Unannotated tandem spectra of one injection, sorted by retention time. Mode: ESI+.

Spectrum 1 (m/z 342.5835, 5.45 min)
MZ	RelativeIntensity
105.035	65
139.078	4
147.122	5
149.060	41
150.010	5
163.077	100
199.175	5
215.028	6
239.006	11
259.210	5
265.010	5
269.150	4
283.019	30
284.030	6
305.212	5
322.189	5
323.197	5
340.246	16

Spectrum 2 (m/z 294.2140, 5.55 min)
MZ	RelativeIntensity
97.070	100
111.045	53
111.112	46
149.073	46
150.050	52
155.110	65
160.977	52
163.153	44
177.163	48
195.109	50
196.164	44
235.212	56
259.208	44
275.197	52
277.111	42
277.192	52
277.215	69
294.214	89

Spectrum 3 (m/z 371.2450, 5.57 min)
MZ	RelativeIntensity
95.068	33
97.100	30
99.049	40
167.100	31
179.076	31
183.114	39
189.129	30
209.065	31
213.091	29
213.155	32
227.126	51
263.134	35
265.229	30
351.235	30
353.303	32
369.219	98
369.256	100
369.334	42

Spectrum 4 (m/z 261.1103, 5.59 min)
MZ	RelativeIntensity
93.075	3
105.059	3
127.111	3
133.107	3
165.129	2
195.212	2
225.140	2
227.177	3
234.233	2
245.191	2
245.215	2
261.106	100

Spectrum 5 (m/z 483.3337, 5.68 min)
MZ	RelativeIntensity
112.121	10
189.114	12
222.171	10
253.064	11
287.255	10
307.189	10
313.209	12
401.308	26
411.294	10
424.374	11
429.289	26
447.304	25
465.318	100
466.268	11
466.331	46
481.259	20
481.321	18
483.330	27

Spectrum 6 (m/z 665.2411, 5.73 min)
MZ	RelativeIntensity
94.066	3
145.103	4
337.107	100
337.201	4
337.232	5
338.109	17
339.097	4
349.166	3
349.198	4
351.120	97
351.220	11
352.119	23
353.069	3
353.126	4
647.397	4
662.337	3
663.329	8
663.415	5

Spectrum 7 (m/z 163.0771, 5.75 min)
MZ	RelativeIntensity
105.028	18
106.037	9
163.078	100

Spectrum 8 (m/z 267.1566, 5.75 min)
MZ	RelativeIntensity
92.051	8
125.097	15
139.115	11
155.094	8
155.135	8
169.083	8
203.056	10
205.196	11
231.146	7
248.193	9
249.140	10
251.147	15
251.198	44
252.127	8
262.104	9
265.094	7
265.214	9
267.155	100

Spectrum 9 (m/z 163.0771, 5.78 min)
MZ	RelativeIntensity
105.032	47
150.890	15
163.076	100

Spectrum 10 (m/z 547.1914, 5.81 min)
MZ	RelativeIntensity
111.043	8
233.084	25
255.234	9
261.109	16
261.238	7
327.064	8
335.196	9
337.053	8
337.107	100
337.246	8
338.110	15
339.118	8
357.199	8
471.289	9
544.342	10
545.265	9
545.308	14
545.372	24

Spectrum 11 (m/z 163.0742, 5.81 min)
MZ	RelativeIntensity
91.052	10
105.011	28
105.034	100

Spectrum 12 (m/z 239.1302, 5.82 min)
MZ	RelativeIntensity
105.033	29
106.037	15
117.079	16
123.044	6
125.060	8
138.123	9
140.118	7
163.029	13
163.074	100
169.099	6
183.104	9
183.144	9
203.171	10
205.040	8
210.170	7
211.174	7
221.154	9
223.149	6

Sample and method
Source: Homo sapiens
MS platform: maXis
Treatment: decomposition of donor body outdoors
Method: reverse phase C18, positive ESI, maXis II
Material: skin swab
Extract: 80% methanol
Clinical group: deceased
Study: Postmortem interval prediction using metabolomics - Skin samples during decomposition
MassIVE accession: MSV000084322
